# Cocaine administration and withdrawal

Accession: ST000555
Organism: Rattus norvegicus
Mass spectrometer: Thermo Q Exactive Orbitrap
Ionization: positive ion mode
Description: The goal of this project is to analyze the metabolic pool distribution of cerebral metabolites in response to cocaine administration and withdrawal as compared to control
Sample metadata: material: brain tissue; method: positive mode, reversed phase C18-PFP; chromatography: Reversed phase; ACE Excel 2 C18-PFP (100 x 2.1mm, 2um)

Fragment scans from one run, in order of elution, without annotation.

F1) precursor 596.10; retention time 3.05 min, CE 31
        m/z  intensidad
=======================
     587.00          54
     586.17          16
     582.50          30
     568.71          38
     564.03         100
     563.25          18
     562.33          11
     535.15          27
     245.09          24
     217.21          11

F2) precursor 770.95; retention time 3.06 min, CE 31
        m/z  intensidad
=======================
     746.07           6
     726.60         100
     725.93          13
     724.12           8
     720.22          11
     717.28          34
     699.13           9
     693.53          52
     649.67           8
     608.36          12

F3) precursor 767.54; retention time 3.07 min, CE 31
        m/z  intensidad
=======================
     756.38          57
     755.50         100
     736.27          33
     728.12          30
     687.48          38
     681.66          32
     674.12          29
     644.63          74
     570.51          46
     520.97          51

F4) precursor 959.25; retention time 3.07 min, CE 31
        m/z  intensidad
=======================
     944.92          49
     943.84          54
     942.66          50
     920.57          95
     919.83         100
     898.37          77
     889.30          57
     888.47          66
     763.40          44
     644.81          67

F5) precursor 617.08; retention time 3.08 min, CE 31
        m/z  intensidad
=======================
     609.46          12
     608.35          71
     593.94           9
     590.31           5
     569.30           6
     511.37           5
     453.31           6
     412.25           6
     395.22           7
     304.85         100

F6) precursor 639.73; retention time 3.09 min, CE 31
        m/z  intensidad
=======================
     627.81          26
     605.92          23
     603.55         100
     595.45          32
     591.84          24
     570.50          56
     567.00          22
     566.01          19
     561.62          21
     520.93          39

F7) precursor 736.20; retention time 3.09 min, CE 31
        m/z  intensidad
=======================
     718.00          66
     717.33          75
     682.79          86
     679.45          65
     611.27          38
     605.67          41
     568.58         100
     476.20          36
     431.27          37
     377.15          54

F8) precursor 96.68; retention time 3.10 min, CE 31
        m/z  intensidad
=======================
      97.05           6
      79.14          78
      69.13         100
      68.15          10
      67.22           8
      55.21          31

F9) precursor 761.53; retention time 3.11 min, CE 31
        m/z  intensidad
=======================
     748.33          23
     717.43          63
     711.37         100
     706.67          15
     679.24          27
     605.45          18
     577.14          15
     568.62          41
     559.14          29
     478.09          22

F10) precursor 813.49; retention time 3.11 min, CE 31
        m/z  intensidad
=======================
     791.60          38
     790.91          30
     778.42          22
     766.70          19
     727.26          16
     726.40         100
     720.60          11
     716.86          24
     693.48          57
     649.63          12

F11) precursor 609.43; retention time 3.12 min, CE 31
        m/z  intensidad
=======================
     600.02          18
     599.22          30
     595.53          10
     594.92          13
     577.16          20
     570.75          12
     568.72         100
     566.06          15
     559.14          12
     538.11           9

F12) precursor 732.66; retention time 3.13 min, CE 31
        m/z  intensidad
=======================
     712.86         100
     679.30          74
     674.85          80
     655.79          24
     606.66          24
     600.73          34
     563.81          63
     476.12          34
     448.14          25
     377.20          51

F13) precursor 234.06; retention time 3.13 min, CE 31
        m/z  intensidad
=======================
     217.10         100

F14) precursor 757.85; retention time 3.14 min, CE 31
        m/z  intensidad
=======================
     744.62          30
     712.79          89
     708.11          78
     707.45          88
     675.12          46
     601.01          38
     577.30          41
     563.90         100
     559.22          44
     478.25          32

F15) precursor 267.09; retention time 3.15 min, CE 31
        m/z  intensidad
=======================
     250.09          17
     249.09          26
     225.08         100
     208.08          25

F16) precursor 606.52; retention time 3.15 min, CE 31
        m/z  intensidad
=======================
     595.72          16
     594.84          35
     591.84          22
     577.20          21
     564.06         100
     562.73          13
     559.15          13
     534.62          10
     532.46          10
     478.17          13

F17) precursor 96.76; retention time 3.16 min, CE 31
        m/z  intensidad
=======================
      79.15         100
      69.12          97
      68.17          25

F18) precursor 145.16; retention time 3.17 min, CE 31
        m/z  intensidad
=======================
     127.06          49
     103.11           4
      86.10           7
      85.09         100

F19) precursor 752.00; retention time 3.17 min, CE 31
        m/z  intensidad
=======================
     739.32          44
     734.26          26
     733.42          60
     723.50          51
     705.16          56
     702.04         100
     667.00          32
     577.35          26
     559.30          32
     556.24          74

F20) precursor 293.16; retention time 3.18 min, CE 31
        m/z  intensidad
=======================
     293.12         100
     276.18           2
     275.14           8
     274.07           3
     266.22           2
     265.15          11
     264.11           2
     238.14           3
     237.14          15
     193.33           2

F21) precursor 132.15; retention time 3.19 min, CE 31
        m/z  intensidad
=======================
      86.26         100

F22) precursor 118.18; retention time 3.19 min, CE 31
        m/z  intensidad
=======================
      72.10         100

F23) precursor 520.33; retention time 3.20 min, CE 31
        m/z  intensidad
=======================
     503.19         100

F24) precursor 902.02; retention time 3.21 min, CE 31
        m/z  intensidad
=======================
     877.56          14
     867.81          13
     863.77          13
     855.50          12
     853.26          34
     852.27         100
     842.99          13
     822.33          11
     816.95          13
     605.60          13

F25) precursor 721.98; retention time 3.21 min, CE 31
        m/z  intensidad
=======================
     711.70          33
     711.05          28
     679.44         100
     663.57          33
     660.42          29
     605.61          34
     571.02          30
     570.27          45
     561.52          27
     520.81          33

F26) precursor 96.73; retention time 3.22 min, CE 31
        m/z  intensidad
=======================
      81.17           5
      79.06         100
      69.10          49
      55.69           7
      55.04          39

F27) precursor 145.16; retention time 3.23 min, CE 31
        m/z  intensidad
=======================
     127.07          45
     103.12           5
      86.15           6
      85.12         100

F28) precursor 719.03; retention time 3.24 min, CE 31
        m/z  intensidad
=======================
     706.92          52
     675.12          48
     674.52          86
     663.45          38
     655.65          36
     606.55          39
     570.53         100
     561.60          38
     556.51          35
     521.02          48

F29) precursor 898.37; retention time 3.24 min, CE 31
        m/z  intensidad
=======================
     879.10          12
     877.55          14
     864.24          11
     846.70           9
     845.71         100
     845.04          58
     817.70          17
     755.56          10
     712.50          10
     520.79          12

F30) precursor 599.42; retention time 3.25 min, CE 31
        m/z  intensidad
=======================
     582.61          13
     576.80          18
     570.99          18
     570.26          21
     564.09         100
     562.78          26
     561.84          13
     542.78           7
     520.97          16
     492.15           9

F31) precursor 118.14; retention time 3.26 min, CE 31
        m/z  intensidad
=======================
      72.16         100

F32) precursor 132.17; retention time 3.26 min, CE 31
        m/z  intensidad
=======================
      86.24         100

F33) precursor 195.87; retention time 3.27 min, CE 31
        m/z  intensidad
=======================
     178.08           8
     177.08           6
     163.92         100

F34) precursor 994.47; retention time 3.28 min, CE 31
        m/z  intensidad
=======================
     950.96           5
     950.16          13
     927.87          38
     922.25           5
     890.48           5
     866.54         100
     865.94           4
     860.79           8
     822.88           5
     822.19           4

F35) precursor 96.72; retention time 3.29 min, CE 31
        m/z  intensidad
=======================
      81.98           8
      79.12          44
      69.16          96
      67.97          15
      55.12         100
      54.43          42

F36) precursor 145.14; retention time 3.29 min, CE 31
        m/z  intensidad
=======================
     127.04          47
     103.18           5
      86.08           6
      85.08         100

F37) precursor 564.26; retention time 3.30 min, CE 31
        m/z  intensidad
=======================
     547.19         100

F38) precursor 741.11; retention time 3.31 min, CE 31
        m/z  intensidad
=======================
     682.52         100
     677.28          49
     674.03          46
     673.42          52
     669.07          45
     668.39          37
     632.73          36
     623.76          23
     619.11          28
     515.31          28

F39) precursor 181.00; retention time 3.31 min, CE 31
        m/z  intensidad
=======================
     164.11          12
     163.12          36
     162.06          11
     152.18           9
     149.02          68
     138.13          17
     135.18          24
     134.12         100
     133.16          62
     132.29           5

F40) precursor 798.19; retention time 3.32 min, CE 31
        m/z  intensidad
=======================
     784.48          32
     778.19          29
     760.50          64
     736.00          40
     707.28          26
     706.31          29
     679.48          37
     607.20          34
     605.76          41
     568.66         100

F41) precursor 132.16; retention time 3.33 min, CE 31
        m/z  intensidad
=======================
      86.12         100

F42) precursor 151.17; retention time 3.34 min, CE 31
        m/z  intensidad
=======================
     124.11          27
     123.08         100
     107.09           4

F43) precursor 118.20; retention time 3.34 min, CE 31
        m/z  intensidad
=======================
      72.11         100

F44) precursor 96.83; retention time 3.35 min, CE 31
        m/z  intensidad
=======================
      79.15         100
      69.10          88
      66.95           8
      55.09          55

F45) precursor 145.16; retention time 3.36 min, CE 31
        m/z  intensidad
=======================
     127.07          47
     103.13           5
      86.17           7
      85.12         100

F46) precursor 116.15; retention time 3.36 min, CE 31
        m/z  intensidad
=======================
      84.07          11
      70.11         100

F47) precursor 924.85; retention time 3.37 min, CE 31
        m/z  intensidad
=======================
     900.46           9
     866.63          53
     866.00          60
     858.07           9
     857.18          18
     816.72         100
     807.61          20
     767.01          11
     686.28          37
     599.28          18

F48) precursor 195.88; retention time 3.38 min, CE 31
        m/z  intensidad
=======================
     178.04           9
     177.04           6
     163.92         100
     154.10           4

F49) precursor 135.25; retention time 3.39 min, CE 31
        m/z  intensidad
=======================
      89.11         100

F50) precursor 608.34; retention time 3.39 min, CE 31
        m/z  intensidad
=======================
     591.19         100

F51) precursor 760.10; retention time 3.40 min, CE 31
        m/z  intensidad
=======================
     751.09          15
     742.69          24
     701.52          71
     696.31          18
     658.14          29
     649.12          28
     594.21         100
     584.37          16
     583.33          56
     387.26          39

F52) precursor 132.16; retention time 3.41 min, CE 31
        m/z  intensidad
=======================
      86.12         100

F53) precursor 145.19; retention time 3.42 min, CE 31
        m/z  intensidad
=======================
     127.07          48
     103.10           5
      86.12           7
      85.11         100

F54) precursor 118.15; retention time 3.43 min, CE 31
        m/z  intensidad
=======================
      72.11         100

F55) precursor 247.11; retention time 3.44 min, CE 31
        m/z  intensidad
=======================
     229.12          13
     203.17          24
     185.10           4
     144.13         100

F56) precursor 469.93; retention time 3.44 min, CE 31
        m/z  intensidad
=======================
     460.00           4
     453.22           6
     452.23          37
     451.13          16
     441.59           5
     424.32           6
     423.10          24
     397.23          23
     396.12         100
     384.33           8

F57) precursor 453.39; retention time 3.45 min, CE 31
        m/z  intensidad
=======================
     436.35          27
     435.38         100
     336.20           8
     226.23           5
     209.21          11

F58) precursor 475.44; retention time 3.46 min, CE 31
        m/z  intensidad
=======================
     475.38         100
     465.63           3
     458.40          18
     457.37          64
     431.44           5
     365.44           4

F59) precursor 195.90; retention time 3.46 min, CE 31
        m/z  intensidad
=======================
     178.12          29
     177.06           6
     163.92         100

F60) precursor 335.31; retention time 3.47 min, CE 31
        m/z  intensidad
=======================
     326.62         100
     318.19          53

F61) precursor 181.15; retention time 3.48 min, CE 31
        m/z  intensidad
=======================
     136.15           4
     135.11          35
     134.14         100
     133.11          52

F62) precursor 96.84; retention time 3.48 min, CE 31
        m/z  intensidad
=======================
      78.73          16
      69.06         100
      68.02          14

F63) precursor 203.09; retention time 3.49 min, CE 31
        m/z  intensidad
=======================
     186.06          15
     185.10          22
     184.16           9
     175.13           6
     167.01           6
     160.20           7
     159.09         100
     156.22          17
     144.22           5
     134.44           4

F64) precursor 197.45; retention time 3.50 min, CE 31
        m/z  intensidad
=======================
     181.21          19
     180.18          34
     179.16          32
     169.16           7
     168.13          12
     166.16          14
     165.13          15
     164.19          13
     152.24           9
     124.12         100

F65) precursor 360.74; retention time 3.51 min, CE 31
        m/z  intensidad
=======================
     346.30          36
     343.18          57
     342.24          61
     341.37          38
     331.20          58
     314.23          65
     313.23          59
     303.32         100
     276.25          96
     218.31          53

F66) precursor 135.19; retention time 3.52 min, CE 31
        m/z  intensidad
=======================
     135.07          13
      89.21         100

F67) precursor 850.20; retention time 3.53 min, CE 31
        m/z  intensidad
=======================
     837.64          24
     832.22          47
     809.70          35
     785.23         100
     776.17          26
     775.55          18
     752.44          58
     751.76          24
     723.42          19
     631.59          21

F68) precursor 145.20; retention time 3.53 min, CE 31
        m/z  intensidad
=======================
     127.08          49
     103.11           5
      86.09           7
      85.11         100

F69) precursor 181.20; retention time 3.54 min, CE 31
        m/z  intensidad
=======================
     149.02           5
     135.13          25
     134.14         100
     133.09          59

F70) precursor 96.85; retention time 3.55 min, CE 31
        m/z  intensidad
=======================
      79.23         100
      69.26          96
      68.28          27
      67.58           6
      55.10          18

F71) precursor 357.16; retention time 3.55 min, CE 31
        m/z  intensidad
=======================
     348.64          76
     340.15         100

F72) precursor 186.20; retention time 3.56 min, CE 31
        m/z  intensidad
=======================
     169.07          43
     168.21          40
     167.10          70
     157.18          16
     154.11          10
     140.26          12
     139.12          11
     126.06          11
     111.18          10
     110.09         100

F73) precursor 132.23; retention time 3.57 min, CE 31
        m/z  intensidad
=======================
      86.13         100

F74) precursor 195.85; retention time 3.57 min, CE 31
        m/z  intensidad
=======================
     178.06          15
     177.07          10
     163.89         100
     154.08           7
     151.11           4
     137.15           5

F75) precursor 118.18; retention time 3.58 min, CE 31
        m/z  intensidad
=======================
      72.08         100

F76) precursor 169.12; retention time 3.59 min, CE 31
        m/z  intensidad
=======================
     152.14           6
     151.08         100
     150.20          39
     141.09          34
     140.19           4
     136.97          22
     123.18          11
     109.05           5
     107.13           6

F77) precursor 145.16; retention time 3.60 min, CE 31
        m/z  intensidad
=======================
     127.07          48
     103.07           5
      86.19           6
      85.14         100

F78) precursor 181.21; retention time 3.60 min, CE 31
        m/z  intensidad
=======================
     149.07           6
     135.13          26
     134.16         100
     133.20          58

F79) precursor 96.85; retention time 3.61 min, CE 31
        m/z  intensidad
=======================
      97.17          23
      79.18         100
      69.26          82
      67.30           7
      55.25          22

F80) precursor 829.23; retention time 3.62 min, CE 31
        m/z  intensidad
=======================
     812.56          34
     810.79           7
     803.35         100
     798.71          11
     781.48          59
     780.84           8
     753.14          44
     713.39           6
     712.34          12
     707.89          26

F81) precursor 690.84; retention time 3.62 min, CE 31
        m/z  intensidad
=======================
     676.00          42
     669.94          30
     647.43          60
     631.70         100
     610.56          32
     609.63          62
     569.05          61
     563.30          86
     557.07          82
     466.06          41

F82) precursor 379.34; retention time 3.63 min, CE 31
        m/z  intensidad
=======================
     370.64         100
     362.79           6
     362.11          52
     361.18          18
     360.28          15
     258.26          12
     257.17           7
     245.22          52
     244.13          31
     243.18           6

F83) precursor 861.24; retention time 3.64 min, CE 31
        m/z  intensidad
=======================
     846.86          29
     843.75         100
     840.97          11
     839.37          25
     821.99          50
     817.61          10
     793.66          36
     789.30           8
     753.13          16
     748.53          18

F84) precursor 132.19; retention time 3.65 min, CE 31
        m/z  intensidad
=======================
      86.12         100

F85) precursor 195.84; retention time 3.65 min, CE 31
        m/z  intensidad
=======================
     178.08           9
     177.09           7
     163.92         100
     154.17           5

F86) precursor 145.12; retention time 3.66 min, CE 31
        m/z  intensidad
=======================
     127.05          52
     103.16           5
      86.15           7
      85.11         100

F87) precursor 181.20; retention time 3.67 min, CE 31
        m/z  intensidad
=======================
     149.05          10
     135.14          23
     134.14         100
     133.17          61
     132.29           5

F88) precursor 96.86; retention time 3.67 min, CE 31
        m/z  intensidad
=======================
      97.15          13
      79.16          38
      70.08          10
      69.16         100
      68.23           7
      57.39           8
      55.32          40

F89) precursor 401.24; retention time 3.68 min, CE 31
        m/z  intensidad
=======================
     393.35           4
     392.67          97
     384.27         100
     383.58           5

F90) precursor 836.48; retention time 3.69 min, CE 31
        m/z  intensidad
=======================
     790.15         100

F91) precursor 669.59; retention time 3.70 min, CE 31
        m/z  intensidad
=======================
     632.35         100

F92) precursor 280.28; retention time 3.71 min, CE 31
        m/z  intensidad
=======================
     236.20           7
     235.25          16
     234.25         100
     219.20           5
     207.18           6

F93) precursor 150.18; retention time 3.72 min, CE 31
        m/z  intensidad
=======================
     150.14          19
     133.19          28
     132.08         100
     131.11          68
     130.12          11
     123.18          28
     122.16          13
     121.03           6
     107.15          28

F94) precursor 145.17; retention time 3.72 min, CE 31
        m/z  intensidad
=======================
     127.03          55
     103.11           5
      86.15           6
      85.09         100

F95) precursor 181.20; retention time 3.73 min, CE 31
        m/z  intensidad
=======================
     149.04           7
     135.11          27
     134.15         100
     133.16          57

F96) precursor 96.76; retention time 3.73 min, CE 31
        m/z  intensidad
=======================
      79.11          77
      69.04         100
      55.22          27

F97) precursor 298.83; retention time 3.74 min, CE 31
        m/z  intensidad
=======================
     150.11         100
     149.11           7

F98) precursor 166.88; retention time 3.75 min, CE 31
        m/z  intensidad
=======================
     150.07          22
     149.09          41
     148.17           8
     139.19          13
     138.10          12
     134.96         100
     123.16           9
     121.12          24
     120.08          96
     107.05           7

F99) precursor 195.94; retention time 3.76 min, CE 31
        m/z  intensidad
=======================
     179.14         100
     178.10          33
     177.24          23
     168.21           5
     167.25           7
     163.90          98
     161.10           7
     154.16          10
     151.06           5
     137.09           6

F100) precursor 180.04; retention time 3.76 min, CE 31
        m/z  intensidad
=======================
     163.09         100
     161.14          14
     135.12           4
     134.13          30
     133.15          46
     132.09          11

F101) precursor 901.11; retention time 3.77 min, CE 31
        m/z  intensidad
=======================
     886.37          14
     866.86          16
     863.63         100
     860.10          46
     792.13          26
     782.95          14
     726.40          24
     718.02          19
     700.27          18
     640.72          16

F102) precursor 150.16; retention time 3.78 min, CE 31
        m/z  intensidad
=======================
     150.15          14
     133.20          28
     132.11         100
     131.08          71
     130.35          17
     123.17          70
     122.14          22
     121.16          21
     107.15          11
     104.09           5

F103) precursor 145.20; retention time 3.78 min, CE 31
        m/z  intensidad
=======================
     127.04          51
     103.15           5
      86.10           6
      85.10         100

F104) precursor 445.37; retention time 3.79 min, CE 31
        m/z  intensidad
=======================
     436.69          52
     428.26         100
     295.40           6
     273.54           5
     251.56           7

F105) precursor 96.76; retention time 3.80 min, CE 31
        m/z  intensidad
=======================
      96.98           7
      82.17           8
      79.10         100
      69.05          59
      68.07          20
      67.20           8
      55.14          38

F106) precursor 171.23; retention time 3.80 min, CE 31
        m/z  intensidad
=======================
      89.10         100
      72.15          12

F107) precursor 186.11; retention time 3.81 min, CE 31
        m/z  intensidad
=======================
     169.08          36
     168.12          28
     167.11          76
     157.13          17
     153.97          10
     153.02           9
     140.11           9
     139.12          14
     126.12          10
     110.08         100

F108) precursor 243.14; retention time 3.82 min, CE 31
        m/z  intensidad
=======================
     243.07          15
     227.10           5
     225.88          32
     216.21          15
     201.17           8
     200.09          73
     199.32          16
     198.09          83
     173.12          13
     172.14         100

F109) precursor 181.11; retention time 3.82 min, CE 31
        m/z  intensidad
=======================
     162.05           4
     149.00          11
     135.11          21
     134.14         100
     133.17          63
     132.33           4

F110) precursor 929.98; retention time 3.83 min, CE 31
        m/z  intensidad
=======================
     912.23          84
     911.46          55
     868.88          58
     864.39         100
     811.74          42
     790.12          22
     560.18          96
     542.25          31
     473.14          91
     374.12          82

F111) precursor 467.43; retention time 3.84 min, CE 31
        m/z  intensidad
=======================
     458.66          36
     450.30         100
     436.70           4
     414.88           5
     317.70           5
     295.48           7
     273.71           9
     251.67           9
     229.70           7
     221.11           4

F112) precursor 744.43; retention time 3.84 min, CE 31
        m/z  intensidad
=======================
     716.22          36
     695.25          55
     691.84          40
     684.23          32
     560.19          99
     542.21          29
     474.18          25
     473.15         100
     374.15          75
     245.10          47

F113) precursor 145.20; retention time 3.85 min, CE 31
        m/z  intensidad
=======================
     127.06          48
     103.11           5
      86.10           6
      85.11         100

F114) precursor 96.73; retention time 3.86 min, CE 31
        m/z  intensidad
=======================
      79.23          61
      69.92           5
      69.09         100
      68.10          21
      55.18          57

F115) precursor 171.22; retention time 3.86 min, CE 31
        m/z  intensidad
=======================
     153.08           7
     125.16           7
      89.10         100
      72.16          12

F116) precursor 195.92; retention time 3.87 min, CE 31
        m/z  intensidad
=======================
     179.13           7
     178.08          15
     177.07          15
     164.01         100
     163.25          18
     154.12           9
     151.06           5
     150.15           9
     137.14           5
     134.15           5

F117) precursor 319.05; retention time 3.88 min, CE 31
        m/z  intensidad
=======================
     302.16          17
     301.26          45
     300.18         100
     290.37           9
     285.99          10
     277.07          21
     273.27          19
     272.11          65
     167.26          18
     141.27          13

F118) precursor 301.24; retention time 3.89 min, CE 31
        m/z  intensidad
=======================
     271.22          12
     134.15         100
     133.14          73
